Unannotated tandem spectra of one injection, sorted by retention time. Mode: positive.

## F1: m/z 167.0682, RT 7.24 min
#Mass	intensity
88.9541	100
102.9438	81
120.9548	73
84.9607	72
105.0073	46
148.9569	42
129.0389	26
106.9914	26
124.9267	24
104.9474	24
102.9927	23
133.9346	21
135.0197	20
136.9843	20
68.9846	19
74.9303	18
73.0264	16
121.0239	14
98.9855	14
116.9326	13
134.9592	12
149.0246	10
134.9054	10
93.0695	9
117.0321	8
90.9012	8
108.0865	7
104.9835	6
58.9433	6
167.0677	5
118.9879	3

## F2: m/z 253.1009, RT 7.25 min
#Mass	intensity
253.1043	100
220.8912	7
220.9349	4
193.0814	4
210.8481	3
220.8618	3
234.9480	3
220.9727	3
132.0740	3
234.9753	2
182.9205	2
234.8720	1
250.8857	1
119.8727	1
219.2117	1

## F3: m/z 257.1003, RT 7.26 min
#Mass	intensity
257.1025	100
206.9091	27
206.9407	16
111.1198	10
128.0693	9
229.8725	5

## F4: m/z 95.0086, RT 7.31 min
#Mass	intensity
95.0084	100
76.9993	24
92.9931	12
76.9611	8
76.9261	7
72.0018	5
84.9562	1
93.0284	1

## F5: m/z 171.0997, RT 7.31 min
#Mass	intensity
122.9685	100
120.9512	25
121.0042	24
90.9929	23
162.9261	21
139.0168	12
109.0146	8
68.9783	8
93.0739	5
121.0339	5

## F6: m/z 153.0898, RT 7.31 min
#Mass	intensity
153.0890	100
120.9786	18
121.0000	5
134.9465	4
88.9529	4
105.0073	4
108.9404	1
84.9560	1
135.0212	1
121.1429	1

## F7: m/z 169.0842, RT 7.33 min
#Mass	intensity
136.9312	100
118.9205	44
119.0085	22
56.9673	9
103.0181	8
108.9709	8
81.0321	8
104.9279	7
88.9982	7
60.9372	6
108.9856	6
81.0719	5
105.0037	4
106.9423	4
76.9246	4
105.0690	4
84.9602	4
92.9982	3
90.9476	3

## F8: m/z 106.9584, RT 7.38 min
#Mass	intensity
74.9304	100
75.0022	59
59.0078	56
88.9534	21
89.0173	14
77.0047	10
97.9602	10
77.0372	9
60.9868	5

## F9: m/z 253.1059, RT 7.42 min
#Mass	intensity
84.9605	100
174.9535	78
220.9297	58
74.9320	47
57.0337	45
188.9118	40
206.9840	35
206.9344	35
234.9791	31
216.9417	29
234.9503	28
234.8648	28
253.1020	25
190.0130	25
123.0425	25
124.9543	23
221.9342	22
220.8596	21
166.9700	21
184.8300	20
196.1842	19
157.0109	18
202.9634	15
206.8996	12
146.9309	11
198.9364	9
202.9236	8
207.0088	5
188.9414	5
156.9440	5
57.0624	5
194.9644	4
167.0464	3

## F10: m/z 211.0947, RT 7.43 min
#Mass	intensity
211.0938	100
178.9612	18
178.9824	16
200.9417	14
123.0446	12
193.0471	7
195.9862	7
185.8698	7
179.0677	6
164.9712	5
113.0612	5
80.9494	4
120.9964	4
137.0574	4
176.9651	3
164.9889	3
193.0816	3
192.9366	1
200.9981	1
179.0299	1
165.0168	1

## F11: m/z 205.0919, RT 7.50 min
#Mass	intensity
205.0914	100
183.0790	70
154.9755	47
161.0654	45
145.0175	20
189.0472	19
100.9912	13
168.9908	12
139.0510	12
84.9589	10
124.9898	8
138.9812	6
186.9979	5
128.0786	5
106.9519	4
142.9314	4
187.0721	4
56.9656	4
89.0588	3
124.9667	3
152.9786	3
108.9672	3
117.0361	3
149.9239	3
172.9837	3
132.8843	2
130.0440	2
57.0357	2
136.9307	2

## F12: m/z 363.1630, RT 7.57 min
#Mass	intensity
331.1377	100
58.9608	25
187.9532	21
241.9144	19
236.1208	15
256.8878	15
326.8930	13
291.0871	13
187.0567	12
284.9827	10
309.1312	9
254.9621	9
193.0798	9
144.9106	8
275.0838	8
276.9440	8
285.1486	8
84.9561	7
212.9220	7
298.8790	7
304.9725	7
111.0771	7
332.1424	7
171.0348	7
204.8843	6
276.8646	6
284.9164	5
89.0212	5
273.0930	5
178.0172	5
134.9382	4
345.1397	4
255.1732	4
181.0475	4
88.0392	3

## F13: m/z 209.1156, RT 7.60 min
#Mass	intensity
84.9590	100
209.1180	91
191.9109	59
139.0838	40
139.1129	37
130.9699	36
124.9912	35
164.9461	28
164.1041	28
161.0385	26
170.9359	23
160.9135	21
158.9576	19
156.9573	14
176.9918	13
128.9409	13
172.9626	8
139.1380	6
163.0415	5

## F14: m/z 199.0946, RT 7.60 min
#Mass	intensity
199.0926	100
84.9596	91
166.9593	56
147.9156	42
148.9495	24
134.9386	24
126.9556	18
142.9996	16
167.0482	14
120.9551	13
58.0654	13
152.9026	13
181.0075	12
138.9625	11
130.9876	10
180.9697	10
123.0622	9
120.9232	8
95.0818	8
136.9806	7
136.9258	7
88.9784	6
167.0003	3

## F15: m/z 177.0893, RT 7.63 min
#Mass	intensity
84.9594	100
98.9870	15
56.9649	11
116.0481	10
128.9659	10
57.0678	9
113.9418	8
112.9879	7
134.0942	7
135.0820	7
64.9882	6
130.9882	6
74.9431	5
120.0794	4
106.9552	4
68.9810	4

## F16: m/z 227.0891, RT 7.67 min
#Mass	intensity
84.9599	100
136.9303	23
194.9325	15
194.9489	15
135.9065	12
190.9375	10
126.9654	10
85.0271	9
138.9641	8
176.9617	8
170.0603	7
180.9737	7
165.9637	7
148.9590	6
162.9276	6
180.8947	6
208.9654	5
210.9187	5
136.9014	4
209.0934	3
199.1153	3

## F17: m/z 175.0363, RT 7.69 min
#Mass	intensity
142.9480	100
55.0166	79
136.9327	70
100.9882	67
84.9566	66
78.9247	42
157.0499	29
126.9665	25
51.9394	15
83.0071	13

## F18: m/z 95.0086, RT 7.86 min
#Mass	intensity
95.0085	100
78.9869	11
81.9653	7
92.9922	5
75.0035	3

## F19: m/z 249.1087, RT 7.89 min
#Mass	intensity
249.1087	100
212.9475	59
84.9617	56
198.9306	54
184.9597	47
171.0326	46
71.0504	44
167.0368	44
189.0045	44
230.9082	42
216.9052	41
153.0219	39
197.9297	34
194.9460	33
58.0672	33
182.9312	26
221.8831	24
159.0286	24
237.0892	22
170.9916	22
84.0801	21
216.9451	20
203.1540	20
185.0212	19
88.9749	18
203.0007	17
90.9777	15
154.9534	14
230.9485	14
210.1458	14
204.9589	12
202.9002	11
203.9189	10
133.0661	8
191.0658	6
143.0182	5

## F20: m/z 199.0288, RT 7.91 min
#Mass	intensity
167.0013	100
84.9607	59
166.9576	56
150.9634	40
154.9177	33
150.9968	28
136.9832	25
135.0191	24
154.9494	23
152.9526	22
120.9571	21
124.9887	21
199.0293	19
123.0091	17
74.9281	15
68.9955	15
180.9556	15
181.0082	14
166.9409	14
148.9515	11
98.9764	9
56.9649	9
136.9982	8
138.0585	7
134.8868	6
122.9672	6
135.0858	3

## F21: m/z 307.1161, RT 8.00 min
#Mass	intensity
307.1158	100
197.0098	17
227.8718	11
258.9220	10
214.9188	10
287.0926	10
256.9280	9
238.9207	9
225.9186	9
289.1483	5
192.8669	5
240.8923	5
88.9543	5
260.9070	3
206.1101	3
252.9049	3
255.0518	3
117.8722	2
288.9431	2
225.0817	2
197.0583	1
211.2300	1

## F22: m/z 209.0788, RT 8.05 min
#Mass	intensity
191.0667	100
161.0377	34
144.9592	34
190.9636	31
84.0803	28
209.0816	26
135.0024	21
176.9591	21
132.9741	21
84.9599	21
131.9036	20
99.9451	18
165.0134	18
177.0023	18
160.9714	17
147.0193	17
107.0143	15
163.0140	11
172.9636	9
180.9270	8
190.9425	8
146.9770	7
120.9990	6
103.9746	6
88.9882	6
81.0762	4
164.9404	3

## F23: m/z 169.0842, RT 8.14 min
#Mass	intensity
136.9321	100
118.9201	63
122.9519	50
160.9362	28
103.0139	28
141.9532	26
88.9985	22
60.9856	15
151.0379	15
107.0169	10
104.9941	9
109.0298	9
138.1240	8
124.1102	8
98.9880	8
90.9454	7
119.0068	7
151.0185	7

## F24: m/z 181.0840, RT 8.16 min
#Mass	intensity
84.9607	100
152.9032	40
134.9413	39
181.0843	31
87.9621	22
113.0964	21
144.9587	19
68.9954	19
160.0418	10
116.9272	7
55.0538	6
132.9527	6
58.9609	5
113.1138	5
120.9901	5
136.1096	5
150.9597	4

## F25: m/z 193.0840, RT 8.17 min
#Mass	intensity
84.9602	100
128.9619	29
130.8864	25
171.9153	21
142.9486	16
146.9760	15
135.0427	14
115.0040	13
186.8409	12
112.9857	10
103.0523	8
88.9513	7
161.0162	5
116.9593	5
116.9346	3

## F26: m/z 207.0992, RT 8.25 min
#Mass	intensity
207.0993	100
156.9247	15
188.9887	13
174.9531	12
161.0014	12
174.9901	10
190.9290	9
84.9593	9
95.0107	8
188.9185	7
200.9141	7
181.9693	7
132.8846	7
178.9230	5
188.9685	4
188.9456	4
170.9173	3
130.8861	2
190.9579	1
161.0368	1
114.9403	1
189.0274	1
146.9939	1

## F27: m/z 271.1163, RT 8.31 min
#Mass	intensity
197.0765	100
271.1155	48
151.0589	44
228.9637	42
252.9175	42
207.0118	38
238.9378	37
95.0856	35
93.0690	34
234.9214	33
176.8966	28
193.0333	27
224.9119	25
250.0164	21
221.0616	20
209.0035	20
238.8280	18
208.9138	17
218.9473	17
181.0673	17
155.0649	15
206.9441	12
227.2296	9
195.1566	8
197.1234	4

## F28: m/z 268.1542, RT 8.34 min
#Mass	intensity
268.1581	100
157.0062	24
240.8669	18
245.0776	15
236.0955	15
257.8806	15
258.9175	14
222.9606	12
205.0190	10
235.9499	9
235.9091	8
236.9420	7
117.0511	7
249.9141	7
236.0094	6
235.9715	6
236.8792	5
103.0734	5
258.9448	3
223.7646	2
157.0469	2
233.2322	2
205.0535	1
240.9296	1
257.9525	1

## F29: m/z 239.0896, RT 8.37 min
#Mass	intensity
239.0882	100
160.9364	75
122.9733	61
90.9794	60
162.9126	52
195.0716	34
220.9630	34
174.9324	26
86.9646	24
167.0541	21
220.9049	20
162.9512	16
197.0711	15
207.0956	13
174.9523	12
207.0238	12
206.9438	11
176.9385	10
122.9969	9
150.9383	7
206.9633	7
223.8064	7
160.9839	3
123.0238	3

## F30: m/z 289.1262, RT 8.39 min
#Mass	intensity
289.1266	100
261.0939	21
217.1032	15
141.0495	3
224.9104	2
190.0849	2
257.0937	1
218.9471	1

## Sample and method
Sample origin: Mus musculus
Mass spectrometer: 6545 Q-TOF LC/MS
Preparation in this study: BALF extracted with chloroform-methanol-water (1:3:1); Agilent 6545 Q-TOF, Poroshell 120 SB-C18 reversed-phase column, positive ESI mode, MS1 threshold 1E4, MS2 1E3.
Study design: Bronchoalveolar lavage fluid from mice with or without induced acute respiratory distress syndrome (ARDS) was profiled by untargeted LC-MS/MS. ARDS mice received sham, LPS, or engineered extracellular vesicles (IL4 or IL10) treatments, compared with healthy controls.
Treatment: ARDS, sham treatment
Health: ARDS
Material: bronchoalveolar lavage fluid
Latitude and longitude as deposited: 40.00 N, 83.02 W
Extract: chloroform-methanol-water (1:3:1)
Title: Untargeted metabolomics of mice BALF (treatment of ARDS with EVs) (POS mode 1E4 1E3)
